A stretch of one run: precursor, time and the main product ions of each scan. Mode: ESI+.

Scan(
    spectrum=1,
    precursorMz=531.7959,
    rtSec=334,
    data={169.1337: 9, 183.1126: 21, 183.1473: 10, 211.1416: 7, 215.1383: 100, 216.1424: 12, 229.1525: 20, 308.1926: 8, 391.2360: 8, 409.2458: 10}
)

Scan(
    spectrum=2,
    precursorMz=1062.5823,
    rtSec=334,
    data={215.1385: 18, 245.1129: 17, 409.2417: 28, 537.3036: 26, 620.3353: 17, 638.3476: 100, 639.3524: 29, 848.4469: 27, 852.4775: 84, 853.4820: 37}
)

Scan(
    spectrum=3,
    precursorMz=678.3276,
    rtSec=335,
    data={167.0820: 10, 199.0709: 25, 212.1028: 24, 229.1545: 100, 230.1572: 11, 244.1292: 9, 270.1070: 11, 440.2495: 20, 534.2206: 24, 647.3018: 11}
)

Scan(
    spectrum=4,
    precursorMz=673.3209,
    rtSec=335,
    data={147.0759: 18, 226.1195: 3, 227.1020: 6, 229.1547: 3, 244.1286: 100, 245.1321: 11, 267.1332: 25, 268.1349: 3, 341.1783: 2, 670.4017: 4}
)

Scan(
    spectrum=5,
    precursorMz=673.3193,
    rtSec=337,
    data={147.0759: 19, 197.1289: 3, 211.1434: 3, 226.1185: 3, 227.0999: 7, 229.1548: 5, 244.1284: 100, 245.1298: 13, 267.1334: 24, 268.1355: 5}
)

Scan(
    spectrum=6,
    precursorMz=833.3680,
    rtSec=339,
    data={136.0744: 13, 185.0905: 12, 229.1553: 7, 260.1236: 100, 261.1264: 11, 326.2070: 8, 340.1490: 39, 383.1907: 17, 411.1862: 52, 412.1906: 9}
)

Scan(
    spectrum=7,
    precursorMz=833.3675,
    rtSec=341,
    data={136.0748: 12, 185.0901: 12, 229.1558: 13, 260.1241: 100, 261.1273: 15, 326.2063: 14, 340.1495: 35, 383.1926: 18, 411.1873: 49, 412.1923: 9}
)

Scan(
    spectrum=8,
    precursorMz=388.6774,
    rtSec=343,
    data={136.0761: 67, 185.0921: 11, 197.1287: 92, 198.1335: 10, 203.1022: 100, 204.1074: 9, 225.1230: 54, 229.1197: 7, 340.1496: 55, 341.1537: 8}
)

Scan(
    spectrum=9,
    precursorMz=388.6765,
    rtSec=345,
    data={136.0752: 73, 137.0772: 7, 159.0758: 8, 185.0914: 10, 197.1277: 100, 198.1303: 10, 203.1022: 100, 204.1042: 9, 225.1231: 50, 340.1491: 61}
)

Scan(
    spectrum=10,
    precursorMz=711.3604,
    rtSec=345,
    data={212.1393: 9, 226.1175: 10, 229.1545: 11, 323.1713: 20, 331.1613: 26, 428.2140: 100, 429.2175: 20, 599.3173: 12, 673.3386: 21, 698.3880: 15}
)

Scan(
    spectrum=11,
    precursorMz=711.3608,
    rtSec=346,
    data={212.1405: 11, 226.1183: 13, 229.1541: 15, 323.1710: 19, 331.1607: 25, 428.2136: 100, 429.2163: 25, 599.3177: 13, 673.3364: 22, 698.3886: 14}
)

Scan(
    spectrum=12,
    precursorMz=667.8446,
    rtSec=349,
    data={120.0801: 8, 244.1288: 56, 245.1282: 8, 278.1502: 9, 296.1607: 6, 341.1808: 100, 342.1855: 21, 488.2455: 7, 526.2675: 7, 599.3160: 10}
)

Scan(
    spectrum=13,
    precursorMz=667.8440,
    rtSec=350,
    data={229.1543: 8, 244.1286: 56, 245.1302: 9, 278.1487: 12, 341.1810: 100, 342.1844: 21, 526.2712: 8, 599.3198: 10, 617.3276: 8, 665.3244: 8}
)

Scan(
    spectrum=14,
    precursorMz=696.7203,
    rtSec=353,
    data={201.1217: 13, 229.1156: 8, 229.1527: 10, 245.1134: 100, 246.1170: 13, 342.1810: 15, 455.2603: 18, 583.3236: 29, 584.3239: 11, 638.3499: 7}
)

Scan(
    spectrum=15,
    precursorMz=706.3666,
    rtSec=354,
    data={230.1138: 100, 231.1161: 12, 312.1556: 11, 337.2243: 25, 365.2181: 28, 383.2292: 26, 411.2243: 38, 574.2867: 11, 594.3257: 17, 609.3390: 16}
)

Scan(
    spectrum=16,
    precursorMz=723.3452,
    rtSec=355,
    data={212.1015: 27, 229.1545: 100, 230.1570: 14, 280.2017: 10, 289.1017: 15, 360.1381: 12, 439.2900: 24, 440.2492: 30, 440.2953: 9, 534.2174: 19}
)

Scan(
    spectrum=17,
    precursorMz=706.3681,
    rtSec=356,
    data={213.0867: 11, 230.1143: 100, 312.1538: 11, 337.2248: 24, 365.2182: 27, 383.2296: 25, 411.2233: 34, 574.2900: 11, 594.3248: 16, 609.3425: 16}
)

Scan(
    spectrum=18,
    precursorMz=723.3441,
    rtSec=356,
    data={212.1053: 18, 229.1561: 100, 230.1578: 14, 245.1147: 9, 289.1065: 18, 360.1385: 12, 439.2951: 16, 440.2530: 32, 441.2519: 7, 534.2213: 18}
)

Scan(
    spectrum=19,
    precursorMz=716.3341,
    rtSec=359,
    data={183.1477: 10, 212.1037: 25, 229.1548: 100, 230.1114: 14, 245.1137: 20, 275.0868: 29, 341.1796: 10, 346.1260: 19, 440.2525: 28, 534.2191: 17}
)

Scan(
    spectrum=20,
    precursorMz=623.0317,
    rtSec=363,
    data={393.9706: 23, 413.9753: 16, 415.9718: 12, 455.9876: 18, 475.9945: 25, 477.9884: 41, 540.0057: 100, 541.0116: 13, 558.0169: 32, 623.0322: 93}
)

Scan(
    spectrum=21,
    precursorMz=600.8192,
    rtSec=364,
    data={217.1319: 19, 229.1540: 77, 245.1282: 21, 247.1203: 17, 275.1136: 18, 286.1750: 19, 312.1557: 20, 383.2282: 100, 384.2316: 23, 411.2233: 37}
)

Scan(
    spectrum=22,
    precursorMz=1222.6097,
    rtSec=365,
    data={229.1507: 6, 344.1880: 5, 383.2290: 12, 384.2302: 4, 440.2571: 7, 583.3305: 4, 627.3529: 6, 628.3559: 8, 827.4217: 6, 1222.6123: 100}
)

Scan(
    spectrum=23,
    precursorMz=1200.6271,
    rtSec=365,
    data={229.1525: 11, 383.2279: 100, 384.2309: 23, 399.2023: 9, 411.2226: 15, 574.2866: 19, 627.3497: 62, 628.3491: 23, 790.4136: 12, 791.4129: 6}
)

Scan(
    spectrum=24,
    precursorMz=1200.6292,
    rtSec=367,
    data={229.1551: 19, 383.2278: 100, 384.2280: 26, 399.1989: 13, 411.2236: 17, 574.2852: 25, 575.2885: 12, 627.3475: 67, 628.3492: 32, 790.4174: 12}
)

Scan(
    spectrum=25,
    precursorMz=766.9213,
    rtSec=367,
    data={227.1031: 30, 344.1811: 100, 381.2124: 24, 409.2079: 89, 480.2802: 25, 508.2765: 100, 509.2772: 28, 583.3226: 69, 584.3284: 22, 607.3445: 37}
)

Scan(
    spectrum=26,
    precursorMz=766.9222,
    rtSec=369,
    data={169.1320: 23, 227.1024: 38, 344.1795: 100, 381.2121: 35, 409.2054: 89, 480.2799: 20, 508.2752: 94, 509.2769: 24, 583.3212: 75, 607.3397: 29}
)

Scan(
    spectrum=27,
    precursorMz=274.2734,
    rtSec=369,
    data={102.0933: 2, 106.0856: 5, 156.0774: 3, 184.0756: 9, 184.1126: 2, 202.0849: 2, 230.2489: 3, 256.2610: 16, 257.2641: 3, 274.2728: 100}
)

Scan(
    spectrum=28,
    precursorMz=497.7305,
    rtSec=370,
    data={116.0701: 100, 136.0760: 68, 229.1546: 44, 233.1288: 53, 244.0912: 34, 248.0872: 54, 359.1191: 64, 456.1709: 20, 461.1673: 25, 478.1978: 21}
)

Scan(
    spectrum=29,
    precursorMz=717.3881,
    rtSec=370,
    data={169.1322: 14, 245.1131: 100, 381.2113: 17, 409.2075: 45, 455.2640: 14, 508.2744: 45, 509.2777: 12, 583.3225: 41, 584.3246: 11, 607.3434: 13}
)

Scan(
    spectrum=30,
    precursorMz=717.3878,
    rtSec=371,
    data={245.1131: 100, 310.1408: 13, 381.2123: 17, 409.2072: 51, 455.2661: 14, 480.2804: 13, 508.2751: 42, 509.2794: 17, 583.3226: 45, 584.3256: 15}
)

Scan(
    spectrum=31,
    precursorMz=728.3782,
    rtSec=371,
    data={169.1325: 14, 229.1525: 53, 245.1122: 100, 344.1800: 16, 381.2150: 22, 409.2061: 48, 410.2091: 21, 440.2473: 13, 508.2717: 42, 583.3205: 20}
)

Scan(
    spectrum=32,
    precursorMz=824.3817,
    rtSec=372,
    data={212.1014: 16, 229.1548: 100, 230.1589: 16, 274.0913: 16, 440.2477: 57, 473.1621: 15, 491.1755: 53, 534.2160: 26, 562.2113: 30, 647.2989: 14}
)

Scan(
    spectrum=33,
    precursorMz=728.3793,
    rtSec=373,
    data={169.1348: 30, 229.1531: 92, 230.1120: 32, 245.1138: 100, 381.2081: 42, 409.2080: 88, 410.2112: 42, 440.2402: 26, 508.2758: 57, 509.2819: 29}
)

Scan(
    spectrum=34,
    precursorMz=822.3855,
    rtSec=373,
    data={212.1026: 21, 229.1548: 100, 288.1166: 12, 440.2495: 56, 473.1671: 21, 491.1777: 55, 492.1775: 13, 534.2183: 29, 562.2148: 36, 647.3033: 17}
)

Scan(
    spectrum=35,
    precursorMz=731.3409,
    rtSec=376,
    data={212.1028: 12, 229.1554: 100, 230.1158: 13, 230.1572: 11, 244.1335: 11, 245.1156: 16, 305.0967: 16, 344.1781: 14, 440.2470: 36, 534.2192: 13}
)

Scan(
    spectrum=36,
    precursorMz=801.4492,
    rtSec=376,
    data={229.1551: 9, 230.1141: 6, 245.1131: 6, 263.1371: 11, 360.1913: 100, 361.1929: 19, 412.1844: 5, 459.2589: 5, 638.3469: 9, 799.4929: 9}
)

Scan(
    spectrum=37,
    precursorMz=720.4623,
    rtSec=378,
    data={229.1519: 25, 244.1285: 100, 245.1246: 11, 253.2256: 26, 281.2210: 48, 282.2243: 17, 344.1811: 14, 378.2757: 11, 440.2492: 11, 477.3451: 12}
)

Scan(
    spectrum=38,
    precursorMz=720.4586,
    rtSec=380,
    data={133.0864: 35, 227.1010: 32, 229.1539: 53, 244.1294: 100, 245.1134: 33, 281.2251: 34, 344.1825: 81, 440.2484: 37, 477.3402: 29, 583.3238: 71}
)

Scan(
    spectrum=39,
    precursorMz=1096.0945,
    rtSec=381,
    data={227.1029: 11, 245.1114: 18, 344.1798: 100, 345.1828: 13, 472.2435: 9, 583.3218: 16, 848.4430: 8, 926.4961: 15, 927.4893: 15, 948.4790: 12}
)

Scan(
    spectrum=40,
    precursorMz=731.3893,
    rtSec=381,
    data={133.0871: 21, 212.1036: 19, 229.1535: 50, 245.1130: 100, 344.1797: 13, 409.2068: 15, 437.2037: 20, 440.2484: 13, 536.2737: 28, 583.3261: 27}
)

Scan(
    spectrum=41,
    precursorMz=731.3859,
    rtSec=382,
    data={212.1023: 14, 227.1044: 19, 229.1545: 56, 230.1154: 15, 245.1120: 100, 246.1157: 19, 437.2009: 33, 440.2474: 17, 536.2703: 30, 583.3229: 32}
)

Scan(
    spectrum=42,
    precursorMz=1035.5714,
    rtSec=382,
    data={245.1134: 100, 246.1169: 12, 373.1736: 9, 583.3253: 24, 584.3267: 8, 638.3503: 11, 827.4288: 30, 828.4340: 13, 848.4534: 9, 1032.6030: 7}
)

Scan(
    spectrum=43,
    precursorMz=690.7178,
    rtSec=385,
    data={133.0855: 16, 227.0661: 20, 229.1551: 45, 245.1133: 100, 246.1155: 13, 342.1815: 16, 406.1955: 20, 583.3238: 29, 584.3276: 14, 638.3517: 13}
)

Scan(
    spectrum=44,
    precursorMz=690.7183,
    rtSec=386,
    data={133.0855: 49, 177.1117: 29, 227.0645: 18, 229.1536: 54, 245.1119: 100, 342.1762: 22, 406.1938: 19, 440.2497: 16, 583.3212: 34, 638.3494: 15}
)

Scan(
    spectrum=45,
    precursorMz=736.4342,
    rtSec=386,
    data={133.0870: 7, 177.1142: 4, 212.1016: 2, 229.1564: 4, 230.1600: 2, 244.1292: 4, 307.1245: 11, 406.1937: 100, 407.1961: 16, 408.2061: 2}
)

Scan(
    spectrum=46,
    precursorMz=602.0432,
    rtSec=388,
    data={133.0850: 100, 155.0844: 16, 173.0965: 16, 177.1132: 65, 183.1499: 27, 191.1273: 23, 229.1534: 28, 230.1160: 19, 275.1150: 15, 345.1776: 19}
)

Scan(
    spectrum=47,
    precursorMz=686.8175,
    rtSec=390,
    data={133.0858: 33, 167.0794: 21, 177.1125: 20, 215.1400: 20, 229.1539: 100, 230.1120: 24, 244.1269: 18, 245.1137: 23, 440.2419: 16, 534.2156: 23}
)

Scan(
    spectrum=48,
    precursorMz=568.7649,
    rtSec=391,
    data={133.0861: 65, 155.0822: 44, 177.1118: 72, 186.1255: 100, 201.1236: 67, 266.1514: 29, 284.1239: 73, 296.1006: 30, 312.1559: 46, 397.2096: 45}
)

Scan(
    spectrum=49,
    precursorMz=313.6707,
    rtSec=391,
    data={116.0703: 12, 149.0615: 4, 178.0624: 9, 183.1483: 5, 206.0578: 28, 231.0873: 4, 273.1343: 100, 274.1359: 14, 301.1273: 19, 302.1357: 4}
)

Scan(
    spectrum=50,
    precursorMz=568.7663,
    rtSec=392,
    data={102.0676: 15, 133.0859: 54, 177.1122: 69, 186.1233: 100, 201.1223: 29, 230.1141: 25, 284.1245: 57, 312.1563: 24, 369.2124: 16, 397.2068: 40}
)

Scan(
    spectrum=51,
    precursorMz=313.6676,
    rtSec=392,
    data={116.0703: 11, 178.0570: 12, 205.0732: 6, 206.0558: 38, 207.0579: 6, 217.0710: 5, 255.1225: 5, 273.1348: 100, 274.1381: 18, 301.1300: 14}
)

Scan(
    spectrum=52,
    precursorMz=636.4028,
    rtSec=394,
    data={131.0700: 11, 133.0854: 100, 147.1009: 37, 173.1151: 14, 177.1105: 78, 191.1244: 23, 197.1261: 12, 199.0930: 13, 221.1385: 29, 229.1536: 14}
)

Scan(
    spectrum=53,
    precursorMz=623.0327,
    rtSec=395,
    data={273.1333: 15, 393.9694: 21, 413.9772: 14, 415.9722: 13, 455.9865: 20, 475.9943: 22, 477.9896: 39, 540.0058: 100, 558.0165: 32, 623.0322: 90}
)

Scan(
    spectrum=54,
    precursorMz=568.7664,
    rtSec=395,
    data={133.0856: 41, 177.1134: 23, 186.1238: 100, 201.1232: 42, 214.1189: 22, 284.1257: 68, 312.1546: 33, 369.2126: 25, 397.2090: 44, 496.2792: 19}
)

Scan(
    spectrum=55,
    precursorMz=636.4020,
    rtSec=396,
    data={129.0905: 12, 133.0862: 100, 147.1049: 11, 168.1076: 10, 173.1210: 12, 177.1128: 54, 191.1252: 15, 199.0930: 11, 221.1356: 17, 349.1747: 12}
)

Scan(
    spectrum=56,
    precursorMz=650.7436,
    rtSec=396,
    data={133.0857: 100, 147.1011: 34, 173.1149: 18, 177.1129: 91, 191.1286: 21, 221.1365: 24, 229.1543: 18, 230.1118: 20, 244.1291: 89, 648.3126: 53}
)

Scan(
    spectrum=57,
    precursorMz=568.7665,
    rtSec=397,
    data={133.0865: 28, 155.0818: 16, 186.1237: 100, 201.1236: 33, 214.1197: 23, 284.1248: 60, 312.1554: 35, 369.2125: 15, 397.2085: 44, 496.2794: 18}
)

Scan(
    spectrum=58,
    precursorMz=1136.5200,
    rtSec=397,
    data={284.1248: 31, 397.2097: 46, 496.2715: 30, 610.3175: 27, 825.4375: 62, 826.4438: 32, 923.4066: 75, 924.4155: 47, 1038.5481: 31, 1136.5229: 100}
)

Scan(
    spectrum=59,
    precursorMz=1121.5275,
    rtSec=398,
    data={229.1515: 3, 245.1095: 4, 365.2132: 3, 583.3250: 4, 594.3190: 7, 595.3142: 4, 1104.5028: 5, 1105.5024: 6, 1106.5024: 3, 1121.5269: 100}
)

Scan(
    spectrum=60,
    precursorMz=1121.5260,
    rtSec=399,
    data={230.1151: 4, 245.1113: 6, 365.2165: 6, 583.3240: 6, 594.3223: 8, 781.4673: 4, 926.5055: 5, 1104.5067: 8, 1105.5092: 6, 1121.5300: 100}
)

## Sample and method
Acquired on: maXis
Study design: Monocultures and cocultures of the skin bacteria Cutibacterium acnes and Staphylococcus aureus were grown anaerobically in BHI medium with XAD16 resin. The study asks how coculture changes the secreted metabolite profile compared with monocultures and medium controls.
Run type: medium control
Medium: BHI with XAD16
Extract: methanol-water (4:1)
Method: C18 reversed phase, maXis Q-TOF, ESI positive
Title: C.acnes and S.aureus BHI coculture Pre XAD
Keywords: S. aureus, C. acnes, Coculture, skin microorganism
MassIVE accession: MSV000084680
